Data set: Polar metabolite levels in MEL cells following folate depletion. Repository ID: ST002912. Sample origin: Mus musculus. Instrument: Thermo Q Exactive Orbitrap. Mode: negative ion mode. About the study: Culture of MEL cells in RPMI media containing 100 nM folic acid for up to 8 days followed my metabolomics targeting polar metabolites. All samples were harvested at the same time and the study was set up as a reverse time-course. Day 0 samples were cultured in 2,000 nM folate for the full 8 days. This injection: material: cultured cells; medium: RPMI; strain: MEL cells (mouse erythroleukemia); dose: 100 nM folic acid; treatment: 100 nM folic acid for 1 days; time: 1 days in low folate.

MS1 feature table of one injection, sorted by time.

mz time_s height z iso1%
175.014 389 1.1e5 - -
156.054 389 8.1e4 - -
162.041 389 7.3e4 - -
87.045 389 6.9e4 - -
251.017 389 6.6e4 - -
109.041 389 5.9e4 - -
233.155 389 5.5e4 - -
386.035 389 4.2e4 - -
89.027 390 4.5e5 - -
152.981 390 1.4e5 - -
181.012 390 1.3e5 - -
114.025 390 1.2e5 - -
250.057 390 1.1e5 - -
190.008 390 9.3e4 - -
103.023 390 7.6e4 - -
131.026 390 5.3e4 - -
179.057 390 5.1e4 - -
156.943 390 4.8e4 - -
242.177 390 4.0e4 - -
89.031 392 8.2e4 - -
233.047 392 7.3e4 - -
313.005 392 5.6e4 - -
282.055 392 5.3e4 - -
485.205 392 4.7e4 - -
169.087 392 4.3e4 - -
187.049 393 5.2e5 - -
189.046 393 3.4e5 - -
192.999 393 1.5e5 - -
156.002 393 1.1e5 - -
191.030 393 7.5e4 - -
248.974 393 6.1e4 - -
459.328 393 4.2e4 - -
287.058 395 9.1e4 - -
325.166 395 4.5e4 - -
100.041 396 5.7e4 - -
211.009 397 1.0e5 - -
280.105 397 5.9e4 - -
191.108 397 5.5e4 - -
156.067 397 4.2e4 - -
189.041 397 4.1e4 - -
145.003 397 3.3e4 - -
128.981 397 3.1e4 - -
147.067 399 3.7e4 - -
228.010 400 6.4e4 - -
134.047 400 5.2e4 - -
267.234 400 3.8e4 - -
74.994 400 3.6e4 - -
222.099 402 2.1e5 - -
451.012 402 5.1e4 - -
366.020 402 2.7e4 - -
102.020 403 5.1e5 - -
220.083 403 6.5e4 - -
281.151 403 4.8e4 - -
306.077 403 4.7e4 - -
89.035 403 3.1e4 - -
347.038 403 3.1e4 - -
126.020 405 3.9e4 - -
144.067 405 3.7e4 - -
164.029 405 2.9e4 - -
396.350 405 2.8e4 - -
158.127 405 2.8e4 - -
153.031 405 2.5e4 - -
155.023 406 3.3e4 - -
213.187 406 3.2e4 - -
159.067 406 2.4e4 - -
100.986 409 5.3e5 - -
125.900 409 7.0e4 - -
119.002 409 3.1e4 - -
221.067 409 2.9e4 - -
103.040 409 2.8e4 - -
199.098 409 2.4e4 - -
128.971 409 2.4e4 - -
295.006 409 2.4e4 - -
125.036 411 4.3e4 - -
257.024 412 2.8e4 - -
221.082 412 2.6e4 - -
308.987 412 2.3e4 - -
150.043 413 1.8e5 - -
100.012 413 8.5e4 - -
173.958 413 2.9e4 - -
176.984 413 2.5e4 - -
157.006 413 2.4e4 - -
117.005 415 1.5e5 - -
243.063 415 1.1e5 - -
254.005 415 5.7e4 - -
255.001 415 5.0e4 - -
269.213 415 3.2e4 - -
117.056 415 3.1e4 - -
354.962 415 3.1e4 - -
257.987 415 2.7e4 - -
277.182 415 2.4e4 - -
129.068 415 2.3e4 - -
276.995 415 2.3e4 - -
409.045 416 1.6e5 - -
254.002 416 8.5e4 - -
408.061 416 5.4e4 - -
140.036 416 5.1e4 - -
113.025 416 3.5e4 - -
154.948 416 2.8e4 - -
135.045 416 2.4e4 - -
201.114 416 2.3e4 - -
127.040 418 3.1e4 - -
155.072 418 3.1e4 - -
146.025 418 2.5e4 - -
251.017 419 4.4e4 - -
204.971 419 3.4e4 - -
253.998 419 3.0e4 - -
371.976 419 2.3e4 - -
199.023 419 2.3e4 - -
254.030 421 8.9e4 - -
254.027 421 7.9e4 - -
143.992 421 4.1e4 - -
132.868 421 3.4e4 - -
253.910 421 2.3e4 - -
234.984 423 9.4e4 - -
202.026 423 7.4e4 - -
156.999 423 7.1e4 - -
179.015 423 5.8e4 - -
236.993 423 3.9e4 - -
258.922 423 2.6e4 - -
174.993 425 5.3e5 - -
132.982 425 4.5e5 - -
217.083 425 4.2e5 1 9
292.032 425 3.0e5 1 14
159.015 425 2.6e5 1 13
156.991 425 1.3e5 - -
125.901 425 1.1e5 - -
207.052 425 1.1e5 - -
240.970 425 9.9e4 - -
233.078 425 9.9e4 - -
203.024 425 8.4e4 - -
143.047 425 6.1e4 - -
296.074 425 4.5e4 - -
227.093 425 4.4e4 - -
221.025 425 4.2e4 - -
185.082 425 3.4e4 - -
274.021 425 3.4e4 - -
99.007 428 3.7e5 - -
100.004 428 3.3e5 - -
87.009 428 2.9e5 - -
210.039 428 8.2e4 - -
234.976 428 4.8e4 - -
242.967 428 4.6e4 - -
149.945 428 3.5e4 - -
138.988 428 2.6e4 - -
279.063 430 4.1e5 - -
319.079 430 2.1e5 - -
128.030 430 1.6e5 - -
147.947 430 8.5e4 - -
154.943 430 8.4e4 - -
324.035 430 6.7e4 - -
128.083 430 5.7e4 - -
322.115 430 4.4e4 - -
244.966 430 3.9e4 - -
111.020 432 4.1e5 - -
187.073 432 3.5e5 - -
347.038 432 3.5e5 - -
150.018 432 3.5e5 - -
116.036 432 3.0e5 - -
247.047 432 2.8e5 - -
270.102 432 2.3e5 - -
134.049 432 2.0e5 - -
171.067 432 1.9e5 - -
189.041 432 1.5e5 - -
213.013 432 1.5e5 - -
129.033 432 1.1e5 - -
259.130 432 9.8e4 - -
74.025 432 9.7e4 - -
120.039 432 6.7e4 - -
103.040 432 5.9e4 - -
280.044 432 4.9e4 - -
172.026 435 3.5e5 - -
136.041 435 3.2e5 - -
409.044 435 2.7e5 - -
146.966 435 2.5e5 - -
217.017 435 1.7e5 - -
232.925 435 1.4e5 - -
187.025 435 1.4e5 - -
272.026 435 1.1e5 - -
187.098 435 1.1e5 - -
271.042 435 1.0e5 - -
344.042 435 1.0e5 - -
384.062 435 9.6e4 - -
175.062 435 9.5e4 - -
219.015 435 9.1e4 - -
275.998 435 8.2e4 - -
263.016 435 7.5e4 - -
126.020 435 7.1e4 - -
114.981 435 6.9e4 - -
127.004 435 6.8e4 - -
283.079 435 6.6e4 - -
202.012 435 6.2e4 - -
86.000 435 6.1e4 - -
113.000 435 4.6e4 - -
185.094 435 4.5e4 - -
160.062 435 4.4e4 - -
164.978 435 4.3e4 - -
104.036 435 4.3e4 - -
157.015 435 4.2e4 - -
163.909 435 3.4e4 - -
